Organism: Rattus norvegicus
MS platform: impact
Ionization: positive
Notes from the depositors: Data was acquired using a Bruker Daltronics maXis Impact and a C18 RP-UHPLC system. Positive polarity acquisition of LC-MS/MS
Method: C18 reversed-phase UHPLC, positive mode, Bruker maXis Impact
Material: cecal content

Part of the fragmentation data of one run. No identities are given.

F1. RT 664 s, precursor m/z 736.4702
# mass,Height
736.470,100.0
711.434,2.4
680.454,2.0
679.441,3.2
621.402,5.0
599.368,2.6
570.846,2.0
563.355,6.2
541.833,2.0
541.330,2.9
512.311,4.6
505.314,5.4
496.315,3.4
483.288,5.3
479.270,2.0
467.293,3.1
454.268,2.9
447.279,4.6
438.772,2.4
438.277,4.1
431.264,2.0
425.243,4.6
409.754,2.0
409.253,2.0
389.238,3.8
363.178,2.1
305.149,1.9
233.168,3.3
186.116,2.4
175.127,3.1
157.098,2.6
133.081,3.0
117.088,3.4
115.071,4.0
99.077,3.4
87.042,2.3

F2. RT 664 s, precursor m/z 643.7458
# mass,Height
643.747,100.0
621.395,2.7
607.377,3.5
564.367,1.4
563.355,4.0
549.335,1.9
518.324,2.2
505.314,4.1
496.315,2.2
491.302,3.3
489.300,2.3
467.294,1.8
460.782,1.4
460.284,3.1
447.277,6.2
438.272,2.1
434.265,1.6
433.261,4.4
431.765,1.5
431.268,2.3
409.250,1.7
402.245,2.9
389.234,2.8
380.237,2.0
375.222,3.2
373.220,3.1
351.212,1.7
313.187,1.7
186.118,2.4
175.127,2.6
157.097,1.5
117.086,3.2
115.071,1.6

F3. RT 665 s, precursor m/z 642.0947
# mass,Height
621.400,49.0
607.382,53.2
564.359,27.3
563.361,55.5
549.339,61.0
505.317,78.0
491.297,67.6
489.802,27.0
489.301,47.8
460.785,29.0
460.284,39.7
447.278,100.0
438.776,38.2
433.260,55.4
431.266,55.2
409.250,44.8
402.245,48.4
389.235,54.3
380.233,35.8
375.223,43.9
373.224,37.1
371.229,33.2
351.214,40.8
313.190,31.3
233.167,37.4
186.117,29.5
175.126,52.5
157.098,31.2
117.086,51.4

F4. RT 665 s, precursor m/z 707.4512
# mass,Height
707.453,100.0
681.419,2.9
679.429,4.8
621.392,4.5
565.332,2.3
563.350,2.2
555.340,3.0
526.325,2.9
505.317,3.2
497.299,3.4
491.297,2.7
468.278,2.1
463.271,2.8
449.254,2.6
447.275,4.2
446.268,2.4
439.262,4.1
431.267,2.5
410.241,2.6
409.253,3.6
402.248,2.2
391.216,3.9
389.240,3.1
380.229,2.6
371.227,2.5
352.203,2.1
233.164,3.2
177.106,2.9
175.127,4.1
158.088,2.3
117.087,6.6
115.071,2.0
99.077,2.9
89.057,2.6
87.041,2.7
81.030,2.3

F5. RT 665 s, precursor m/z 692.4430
# mass,Height
692.443,100.0
679.440,2.3
665.414,2.3
651.400,2.5
637.380,1.6
621.392,2.4
593.367,2.0
579.345,1.9
563.347,3.6
562.345,1.8
521.306,2.1
505.311,3.3
504.307,3.8
491.305,1.8
475.797,1.8
475.292,2.5
453.274,1.8
447.275,3.7
446.271,3.1
438.267,2.8
417.750,1.9
417.253,2.1
409.253,2.1
405.229,2.7
389.238,2.2
380.232,2.0
361.206,2.3
347.189,1.9
313.186,2.7
233.166,1.8
190.895,6.5
175.124,2.3
133.080,2.4
117.086,6.0
81.030,2.0

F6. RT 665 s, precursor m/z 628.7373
# mass,Height
628.737,100.0
622.400,3.2
621.393,7.1
564.350,3.0
563.353,6.0
525.332,1.9
506.315,2.3
505.315,7.3
503.300,2.3
496.313,1.9
467.292,3.5
448.281,2.3
447.276,7.9
438.772,3.6
438.268,3.2
409.756,3.0
409.250,4.5
389.237,7.7
380.736,2.1
380.228,4.5
371.226,3.1
356.061,2.0
355.056,2.5
351.210,3.2
331.196,2.2
313.184,2.7
223.054,3.7
186.114,2.5
175.125,2.8
117.087,7.3
99.078,2.5

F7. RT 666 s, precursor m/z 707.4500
# mass,Height
707.451,100.0
681.409,3.3
679.427,2.9
623.377,2.6
622.401,2.5
621.395,3.6
563.353,3.3
526.323,3.0
505.313,5.1
497.805,3.1
497.301,5.1
496.812,2.5
468.280,3.6
467.287,3.3
449.254,2.7
447.274,7.1
446.267,3.0
439.265,3.8
438.269,3.6
433.259,2.5
431.263,3.3
410.742,2.5
410.241,3.9
409.248,3.0
391.210,2.5
389.234,6.0
381.222,3.7
380.228,2.9
352.205,2.4
175.127,4.5
157.116,3.9
157.100,2.8
133.081,2.5
117.088,6.7
99.077,2.9
87.042,2.5

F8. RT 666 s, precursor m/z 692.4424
# mass,Height
692.443,100.0
679.434,3.0
621.397,2.7
563.359,2.0
562.345,2.2
535.325,1.7
533.334,1.7
505.321,3.2
504.807,1.6
504.306,1.9
491.301,2.0
475.289,1.9
467.290,1.6
463.268,2.2
453.280,1.9
447.272,3.5
446.769,2.1
446.271,2.7
433.258,2.3
417.248,3.6
409.249,2.8
405.234,1.8
389.235,2.4
388.227,2.2
380.233,2.2
375.220,1.6
371.227,1.8
351.212,1.6
190.895,4.2
175.125,2.2
157.117,2.5
133.079,2.1
117.087,5.4
115.070,1.7
99.076,1.9

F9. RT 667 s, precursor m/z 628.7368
# mass,Height
628.735,100.0
622.399,2.4
621.390,5.3
564.358,3.0
563.353,5.8
525.325,2.6
506.315,3.0
505.314,6.6
496.316,2.1
467.790,1.9
467.290,5.1
448.281,1.7
447.273,6.9
438.269,5.2
410.258,1.3
409.752,3.0
409.249,3.9
389.234,6.9
380.729,1.3
380.232,3.4
371.222,1.3
355.056,1.7
331.196,2.7
313.187,2.9
233.166,1.8
186.118,2.9
175.127,3.5
158.959,1.5
157.100,1.3
117.087,4.6
108.083,1.9
99.076,1.6

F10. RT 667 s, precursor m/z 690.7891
# mass,Height
687.766,68.3
687.427,34.9
679.427,54.8
637.384,50.8
621.398,55.6
563.354,41.8
549.344,30.8
533.334,30.7
505.311,41.5
504.313,42.9
496.307,36.7
475.285,49.5
467.288,37.1
463.268,40.2
453.280,35.2
447.271,73.9
446.270,52.6
438.270,40.6
433.259,33.9
417.248,44.0
409.251,42.2
405.228,50.6
389.237,52.6
388.226,64.9
375.218,34.3
373.219,30.7
347.190,35.8
313.184,30.5
190.894,100.0
186.118,48.2
175.127,49.8
157.115,53.4
117.087,82.0
115.071,49.5
99.077,32.5
87.039,35.3

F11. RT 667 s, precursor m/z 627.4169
# mass,Height
624.402,34.5
624.009,33.6
622.399,22.9
621.394,77.4
564.357,23.7
563.354,61.0
525.330,15.7
506.314,19.2
505.315,63.1
503.301,16.9
496.818,18.4
496.313,22.6
467.793,18.2
467.292,28.7
447.276,100.0
438.770,23.3
438.270,47.0
409.751,26.7
409.252,38.8
390.236,19.7
389.235,67.0
380.734,20.8
380.231,42.0
371.234,17.7
351.215,32.3
331.196,23.4
313.188,19.4
233.165,23.4
186.118,22.5
175.126,26.4
157.114,21.3
117.086,65.5
115.070,23.7

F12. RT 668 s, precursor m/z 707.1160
# mass,Height
707.116,100.0
681.410,2.3
679.434,3.2
623.372,2.3
621.391,2.7
584.362,1.6
563.351,3.0
526.321,2.3
525.332,2.0
505.309,4.1
497.803,1.6
497.298,2.2
496.305,2.0
489.301,1.7
468.782,2.2
468.282,3.9
467.285,2.1
449.253,2.3
447.273,3.9
439.764,1.6
439.261,1.7
438.268,1.8
431.262,1.7
410.242,3.2
409.251,2.7
391.215,2.6
389.235,3.1
381.219,2.0
380.229,1.9
313.184,1.7
233.166,1.9
175.126,2.8
158.086,2.0
117.086,3.0
99.077,2.4
87.042,2.6

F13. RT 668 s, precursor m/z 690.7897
# mass,Height
688.101,39.1
687.776,39.3
687.433,37.7
679.437,70.6
665.416,31.1
637.392,35.6
621.390,56.5
579.349,31.4
563.357,50.8
549.338,35.6
521.307,31.8
505.315,37.3
504.307,39.6
496.308,30.6
489.299,31.3
482.293,34.1
475.784,33.8
475.285,43.6
467.294,36.0
463.268,32.2
447.270,69.5
446.268,60.9
438.272,42.8
417.248,40.0
409.254,37.0
405.232,30.1
389.235,41.3
388.231,34.1
359.206,29.3
351.212,35.3
190.894,31.6
186.117,33.0
175.124,39.2
157.116,68.7
117.086,100.0
99.076,33.5

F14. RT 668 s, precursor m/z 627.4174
# mass,Height
624.394,22.3
624.008,33.7
622.395,26.8
621.392,73.7
563.356,80.3
554.346,20.7
525.329,28.6
506.312,31.0
505.315,82.3
496.810,23.4
496.309,41.3
467.792,22.1
467.295,55.2
448.279,40.7
447.274,92.9
438.771,25.5
438.270,76.9
429.266,23.2
409.249,68.2
390.236,20.6
389.235,100.0
387.217,23.2
380.230,28.7
371.225,24.0
351.212,28.6
331.196,25.9
313.189,27.3
233.166,30.9
186.116,35.4
175.125,30.6
117.087,61.6
99.077,24.2

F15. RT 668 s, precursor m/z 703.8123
# mass,Height
702.100,44.9
701.769,48.9
701.437,47.8
681.410,40.6
679.432,39.1
623.370,38.9
621.390,63.7
584.354,40.8
565.331,37.9
563.354,68.2
555.339,52.5
526.317,48.0
505.320,78.4
497.299,43.0
496.315,30.9
468.284,73.4
467.292,43.9
449.253,41.4
447.274,82.4
439.263,61.5
438.269,45.1
429.262,32.1
410.741,34.2
410.243,73.8
409.255,42.1
391.213,47.0
389.236,54.2
381.218,52.8
380.231,31.3
351.212,39.7
233.166,49.8
177.107,53.6
175.126,100.0
157.100,47.0
117.086,70.9
99.077,47.6

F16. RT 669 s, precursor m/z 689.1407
# mass,Height
687.437,36.8
686.430,49.6
679.431,74.4
637.391,36.7
621.392,71.7
579.347,38.0
563.360,54.7
562.350,47.6
533.332,44.0
505.315,73.5
504.308,46.0
475.789,43.0
475.291,63.8
467.297,46.2
463.269,50.9
447.275,89.5
446.272,87.2
438.769,38.6
438.271,57.0
431.265,39.4
424.260,35.6
417.247,59.2
409.255,35.1
405.230,73.6
389.238,78.3
388.230,44.2
359.209,37.2
347.190,51.6
331.193,38.1
233.166,46.5
190.895,45.1
175.128,65.0
157.117,56.0
117.087,100.0
115.070,46.9
99.076,42.4

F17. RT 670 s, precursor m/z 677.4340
# mass,Height
677.435,100.0
675.672,4.9
675.420,6.5
675.170,4.5
674.912,2.6
658.084,2.5
651.400,4.3
629.068,2.4
621.393,2.5
563.355,5.1
535.322,2.5
505.315,6.6
467.289,2.5
453.277,3.3
447.277,4.7
438.268,3.2
424.254,4.3
419.240,3.3
409.757,2.2
409.249,3.1
395.240,3.4
389.236,4.6
366.219,2.8
351.209,2.3
331.195,2.5
233.167,2.8
186.118,2.5
175.125,4.0
117.086,4.3
115.071,2.9
107.963,2.1
99.075,2.9

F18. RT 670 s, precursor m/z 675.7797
# mass,Height
673.766,50.9
673.431,48.8
673.097,100.0
672.763,89.4
651.402,50.7
622.399,27.4
621.392,40.4
593.365,41.7
563.357,45.7
511.321,42.8
505.314,41.5
496.316,28.6
482.794,31.1
482.287,33.7
477.289,63.0
467.297,30.3
453.781,34.2
453.283,51.5
447.272,92.2
438.270,27.8
419.242,50.2
409.251,44.6
395.237,50.2
389.235,50.4
380.233,49.9
361.202,39.6
233.167,29.4
175.127,55.5
172.103,30.6
157.117,38.7
117.088,54.6
99.077,32.0

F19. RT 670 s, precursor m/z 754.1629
# mass,Height
751.808,29.0
751.476,51.6
751.142,100.0
750.810,65.4
750.466,18.4
711.454,14.1
707.116,22.1
706.787,24.9
695.440,17.0
681.414,18.2
651.400,21.0
623.384,16.3
565.332,15.1
563.346,14.6
533.334,14.4
521.316,13.8
497.306,17.7
491.296,20.1
453.270,15.0
449.252,19.2
447.283,23.7
446.272,16.3
433.256,13.9
410.238,14.1
396.229,14.2
388.235,17.5
381.224,25.1
352.201,13.7
347.192,15.7
233.168,19.1
177.106,21.1
175.126,22.2
157.115,21.1
133.081,15.4
117.088,43.8
99.077,21.2

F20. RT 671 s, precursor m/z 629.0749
# mass,Height
629.075,100.0
622.401,2.1
621.395,5.5
564.362,1.8
563.357,5.2
554.352,1.8
525.334,1.6
506.326,2.0
505.318,5.7
503.301,1.2
496.813,1.4
496.314,1.6
467.792,1.6
467.294,4.2
448.279,2.6
447.277,8.2
438.776,2.3
438.272,4.9
409.752,2.2
409.254,4.7
389.236,5.1
380.230,2.7
371.229,2.1
351.213,2.7
331.196,1.5
313.189,3.2
233.168,1.5
215.139,1.5
186.118,1.5
175.128,2.1
157.097,1.6
117.088,3.1
99.079,1.6

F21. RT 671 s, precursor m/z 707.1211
# mass,Height
707.121,100.0
681.423,1.8
679.437,3.4
623.382,2.2
621.400,3.2
584.358,2.2
565.342,2.5
563.360,2.5
526.326,2.1
505.320,5.1
497.310,3.3
496.816,1.8
496.315,2.1
468.288,4.5
467.292,2.7
449.264,2.4
448.282,1.8
447.277,2.5
439.764,1.7
439.266,3.6
438.276,2.2
410.247,2.4
409.253,1.9
389.235,2.2
380.232,2.6
371.228,1.7
352.201,2.1
351.211,2.5
233.168,2.2
177.108,2.7
175.128,3.0
157.098,2.1
133.081,2.0
117.088,4.1
99.079,2.6
81.029,2.0

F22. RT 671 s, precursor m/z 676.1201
# mass,Height
673.438,53.0
673.097,59.5
672.759,44.4
651.402,37.1
621.395,81.5
593.365,55.6
563.355,39.3
535.326,32.6
511.814,31.1
505.313,43.2
496.315,30.0
482.801,33.9
482.299,44.1
477.287,62.0
467.294,38.7
453.281,60.5
447.276,90.6
438.271,36.4
431.263,41.0
424.265,37.6
419.246,42.7
409.758,35.7
409.252,51.0
395.242,38.9
389.236,62.2
380.238,48.5
366.216,38.5
313.186,47.7
186.118,38.7
175.127,68.6
157.118,43.7
117.088,100.0
115.073,32.5
99.077,34.2
87.042,37.5

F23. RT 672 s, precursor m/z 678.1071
# mass,Height
678.106,100.0
675.162,2.4
652.409,2.9
651.404,5.0
621.393,4.7
593.370,3.2
563.360,4.8
540.341,3.4
535.328,3.9
511.316,4.0
505.319,7.0
496.313,3.3
482.302,4.8
477.288,4.2
467.294,3.2
453.275,4.1
447.275,6.6
438.276,3.8
433.261,2.6
424.763,2.5
424.259,7.1
419.249,3.3
409.251,3.9
395.241,4.7
389.236,5.1
380.236,3.2
366.218,2.8
331.199,2.5
313.186,3.6
233.167,2.6
175.126,3.9
157.118,3.1
117.088,5.3
99.078,3.3

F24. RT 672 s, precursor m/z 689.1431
# mass,Height
687.434,48.2
679.440,89.7
637.393,67.5
622.401,55.8
621.393,73.1
579.351,61.9
563.358,88.7
562.349,47.1
521.304,48.2
505.316,91.3
504.310,100.0
475.793,66.7
475.292,66.2
467.294,56.1
447.279,81.4
446.269,99.3
438.273,79.7
417.249,89.3
409.255,70.8
405.230,82.8
389.236,96.5
388.231,56.6
380.232,67.8
375.223,44.6
351.210,51.1
347.189,49.4
313.188,45.2
233.168,62.8
190.897,47.3
186.118,64.1
175.127,78.3
157.119,48.8
117.087,90.2
115.072,68.3
99.078,81.6

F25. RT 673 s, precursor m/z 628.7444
# mass,Height
628.743,100.0
622.408,1.7
621.401,6.4
564.362,1.7
563.360,5.4
525.837,1.3
525.338,1.5
506.323,1.4
505.324,5.2
503.308,1.5
496.818,1.3
496.317,2.8
467.792,2.2
467.296,4.5
447.281,7.1
438.779,2.1
438.274,4.3
409.758,1.7
409.254,3.7
389.240,6.7
380.737,1.4
380.236,3.7
371.231,1.8
351.216,1.7
331.197,2.0
313.190,2.5
233.168,1.5
186.118,2.2
175.128,2.6
158.961,1.6
157.100,1.2
117.089,4.4
81.031,1.4

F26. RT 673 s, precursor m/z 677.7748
# mass,Height
677.775,100.0
651.410,2.7
621.402,2.5
593.367,2.5
563.362,2.9
540.336,1.7
535.330,2.0
511.322,2.7
505.316,2.7
496.315,1.8
482.802,2.0
482.303,2.9
477.289,2.5
467.295,2.5
453.784,1.9
453.281,4.1
447.278,4.9
438.780,1.5
438.277,3.5
424.262,3.8
419.250,3.2
409.255,1.9
402.246,1.6
395.243,3.1
389.238,3.6
380.233,1.8
366.222,2.7
361.208,2.1
351.215,1.8
233.168,1.9
175.128,1.8
147.098,1.5
117.089,4.2
99.078,2.5

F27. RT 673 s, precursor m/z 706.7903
# mass,Height
706.790,100.0
682.418,2.8
681.429,4.8
679.439,4.2
621.399,4.9
584.362,2.3
563.362,3.6
555.356,2.7
526.320,2.4
507.305,2.4
506.321,2.3
505.323,3.3
497.808,3.8
497.307,4.9
468.289,4.3
467.294,3.2
449.257,3.9
447.280,4.6
439.771,3.5
439.268,3.5
438.276,2.8
433.264,2.3
429.270,2.5
410.249,3.5
409.260,3.0
391.217,3.9
389.239,5.0
342.206,2.6
333.181,3.5
313.190,2.2
233.164,3.9
186.119,2.6
177.107,2.4
175.129,3.2
157.099,3.0
117.088,7.2

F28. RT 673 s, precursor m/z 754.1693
# mass,Height
751.485,46.3
751.144,97.6
750.817,66.9
750.483,40.3
723.473,40.3
679.441,63.7
665.433,45.2
621.399,55.3
599.362,36.6
593.362,40.3
563.362,43.2
547.338,37.9
489.301,47.8
483.297,48.5
482.303,36.1
468.285,47.8
467.295,63.0
447.274,42.1
433.256,43.2
432.259,42.1
431.259,41.8
425.249,40.3
424.258,46.3
417.254,38.1
403.235,55.7
389.238,55.7
375.226,42.1
367.211,39.4
186.119,38.8
175.127,96.5
157.118,100.0
133.083,55.7
117.087,57.7
115.073,80.6
99.077,48.2
81.031,43.4

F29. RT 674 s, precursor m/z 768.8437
# mass,Height
765.822,54.3
765.491,73.8
765.164,76.4
755.456,42.8
737.479,33.3
723.467,33.3
692.444,33.3
679.439,38.7
639.372,31.0
621.398,63.6
581.335,51.3
563.354,77.2
534.321,53.9
505.315,90.5
496.320,32.1
483.284,32.8
477.288,33.6
476.281,36.4
467.298,53.6
447.273,56.2
438.271,30.2
418.239,39.7
389.238,62.5
380.234,35.4
331.181,31.5
233.170,47.2
226.949,63.1
186.120,50.5
177.107,31.0
175.129,95.7
157.118,84.9
144.077,30.5
133.082,46.9
117.088,100.0
99.078,45.1
87.043,42.6

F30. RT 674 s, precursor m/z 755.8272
# mass,Height
755.826,100.0
738.489,2.0
737.485,3.2
711.434,2.4
707.456,2.4
707.129,2.9
679.446,3.6
677.443,2.0
665.429,2.1
621.402,3.0
570.352,2.0
563.359,3.6
549.344,2.4
535.329,2.0
505.323,3.9
482.306,3.7
461.282,5.4
460.289,2.0
454.275,2.4
453.286,2.1
447.282,2.6
439.277,2.1
438.272,2.3
431.265,2.8
409.758,2.0
409.260,2.4
403.241,3.1
402.249,2.3
233.168,2.9
175.129,3.2
157.118,3.4
117.088,6.1
115.073,3.3
99.079,4.8
89.058,2.6
87.043,3.4

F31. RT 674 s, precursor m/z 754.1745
# mass,Height
751.151,59.9
750.826,51.7
750.489,29.5
737.480,41.5
725.443,29.6
711.439,36.2
709.463,27.8
679.438,38.0
665.432,25.7
621.400,36.2
609.364,26.2
607.380,24.8
563.364,32.6
549.352,24.5
505.322,31.4
483.292,30.1
454.271,42.3
447.282,32.3
446.277,27.7
438.279,27.7
433.268,31.4
431.270,29.3
409.257,29.5
402.252,29.2
389.243,26.2
380.237,24.4
363.195,24.2
197.110,25.4
186.119,34.0
177.107,27.1
175.128,69.2
157.118,32.5
133.082,30.5
117.088,100.0
115.074,30.4
99.079,51.1

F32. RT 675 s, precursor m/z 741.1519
# mass,Height
741.150,100.0
739.465,2.2
738.489,2.3
737.488,4.7
723.465,2.0
709.457,2.8
695.442,2.5
692.453,4.1
692.116,2.3
621.402,2.1
563.362,2.2
533.328,2.0
511.820,2.1
505.322,2.2
482.296,2.2
475.295,2.4
468.290,2.3
467.290,2.8
453.285,2.4
447.282,4.7
446.273,3.2
438.280,2.0
417.250,2.4
409.257,4.5
405.239,2.1
389.241,3.0
388.235,2.8
233.171,2.7
186.121,2.0
175.129,3.3
157.117,3.1
133.083,3.2
117.088,7.3
115.074,3.2
99.079,5.0
87.043,3.5

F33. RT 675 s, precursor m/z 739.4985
# mass,Height
737.485,54.8
736.814,48.3
736.482,91.4
736.152,95.3
735.806,50.1
709.452,28.3
696.447,25.4
692.450,48.6
651.418,32.0
621.404,43.5
579.359,29.0
563.358,31.7
525.337,41.3
505.322,25.9
490.303,45.5
482.309,28.7
477.284,35.4
468.285,26.9
467.294,36.6
463.278,29.7
461.281,25.3
453.286,31.8
447.283,37.1
446.271,33.8
438.275,34.2
410.247,27.8
389.238,34.8
380.235,33.5
233.168,36.9
186.120,43.3
175.130,57.1
157.118,39.2
133.082,42.3
117.089,100.0
99.079,60.0
87.043,28.8

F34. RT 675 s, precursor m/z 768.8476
# mass,Height
765.828,53.9
765.488,57.1
755.456,57.1
745.161,50.3
737.488,62.4
680.437,33.7
679.452,73.7
639.379,56.5
622.398,55.0
621.411,43.8
592.872,33.4
592.371,37.3
563.355,66.6
534.321,55.9
505.814,39.4
505.316,100.0
483.292,40.2
476.281,36.4
467.291,33.7
465.255,37.6
447.278,77.8
389.241,62.7
351.216,54.4
331.185,36.4
313.190,44.7
233.167,53.9
226.945,83.7
197.113,35.5
195.107,39.9
175.129,70.1
157.120,65.7
157.103,34.9
115.070,41.1
99.078,75.7
90.976,33.7
87.042,33.4

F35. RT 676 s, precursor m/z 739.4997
# mass,Height
737.477,66.4
736.813,40.9
736.480,100.0
736.140,56.3
735.802,28.9
709.450,25.4
679.440,53.8
665.434,31.8
621.402,51.4
593.378,27.7
563.363,30.0
519.328,27.7
505.321,50.9
496.315,26.2
491.308,32.7
490.297,26.8
482.302,26.8
467.295,26.3
461.282,28.9
447.280,35.7
446.274,36.9
438.277,25.0
433.265,27.0
431.272,26.3
417.253,26.9
409.257,52.7
389.242,40.1
380.241,40.9
313.194,26.0
233.171,33.9
175.129,64.5
157.119,52.4
133.081,26.1
117.087,66.0
115.074,34.4
99.078,28.4

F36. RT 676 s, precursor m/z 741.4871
# mass,Height
741.487,100.0
738.481,2.9
737.486,5.0
709.454,4.5
692.450,3.0
692.120,3.6
679.444,3.5
621.399,4.5
563.362,5.8
540.339,2.9
525.338,4.7
519.830,2.8
505.330,3.3
496.318,4.9
490.310,3.2
482.304,3.5
468.289,3.5
467.800,2.8
467.300,5.2
453.286,4.3
447.282,3.8
438.777,3.2
438.280,6.1
432.259,3.0
431.271,2.8
403.245,4.2
389.244,5.6
380.240,4.0
377.207,2.9
359.211,3.2
233.168,3.3
186.116,2.8
175.128,5.4
157.119,5.7
117.088,7.4
99.080,4.5

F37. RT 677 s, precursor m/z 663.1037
# mass,Height
663.104,100.0
622.410,2.7
621.407,5.2
607.386,2.6
563.360,4.3
549.354,3.6
505.326,5.0
496.321,2.3
491.306,3.8
489.311,3.6
467.300,4.7
460.791,2.2
447.279,4.0
438.277,2.8
433.268,4.6
431.270,5.3
409.256,3.1
402.748,3.4
402.254,4.9
389.243,4.1
380.243,2.3
375.226,2.5
373.727,2.4
373.233,2.2
233.169,2.2
226.946,2.3
186.119,2.6
175.129,2.6
158.961,4.8
117.090,4.9
115.072,2.9
99.078,2.4
90.975,2.9

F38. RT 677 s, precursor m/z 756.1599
# mass,Height
756.162,100.0
737.486,5.1
723.467,3.0
711.437,3.8
679.448,5.1
653.387,3.8
621.402,3.8
595.352,3.1
570.355,4.6
564.372,3.7
563.361,3.2
541.333,3.6
519.319,3.3
512.820,3.8
512.317,3.4
505.321,6.7
490.304,3.3
483.292,5.0
454.271,4.5
447.281,3.9
438.276,3.1
433.267,3.3
425.250,3.0
409.260,4.7
396.234,4.1
389.241,3.0
186.121,5.2
175.129,8.0
173.097,3.3
157.119,8.1
151.083,3.4
133.084,4.5
117.089,7.7
99.079,5.8
89.059,4.2
87.043,4.1

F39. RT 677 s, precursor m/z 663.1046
# mass,Height
663.105,100.0
621.401,2.6
608.396,1.7
607.385,2.0
563.360,4.6
549.346,2.3
525.339,2.2
518.837,1.8
518.337,2.0
505.323,3.8
496.319,1.7
491.302,2.1
489.315,2.3
460.291,2.9
447.280,4.9
438.279,1.9
433.271,4.7
431.770,2.4
431.271,2.6
429.273,1.9
409.258,3.3
402.250,2.4
389.243,2.8
380.242,2.3
375.230,3.2
373.234,2.9
371.232,1.8
351.217,2.0
186.120,2.5
175.128,1.9
158.963,2.5
157.104,1.7
117.089,4.2
99.079,1.8

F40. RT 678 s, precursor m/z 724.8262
# mass,Height
722.471,55.2
722.141,95.3
721.804,100.0
721.470,82.5
695.437,20.7
679.451,20.9
677.778,37.0
677.443,26.8
637.400,23.6
607.383,21.7
563.366,22.4
535.347,19.6
505.323,30.0
504.315,21.3
496.320,19.3
489.306,19.8
482.309,24.0
475.297,20.0
453.281,25.7
447.278,22.1
446.285,22.3
431.274,19.6
424.764,19.6
424.265,20.7
419.245,27.9
409.262,21.4
395.245,31.4
381.227,25.2
361.209,19.3
351.217,24.0
175.129,49.3
157.118,36.5
133.084,22.1
117.089,37.6
115.073,29.2
99.080,29.8
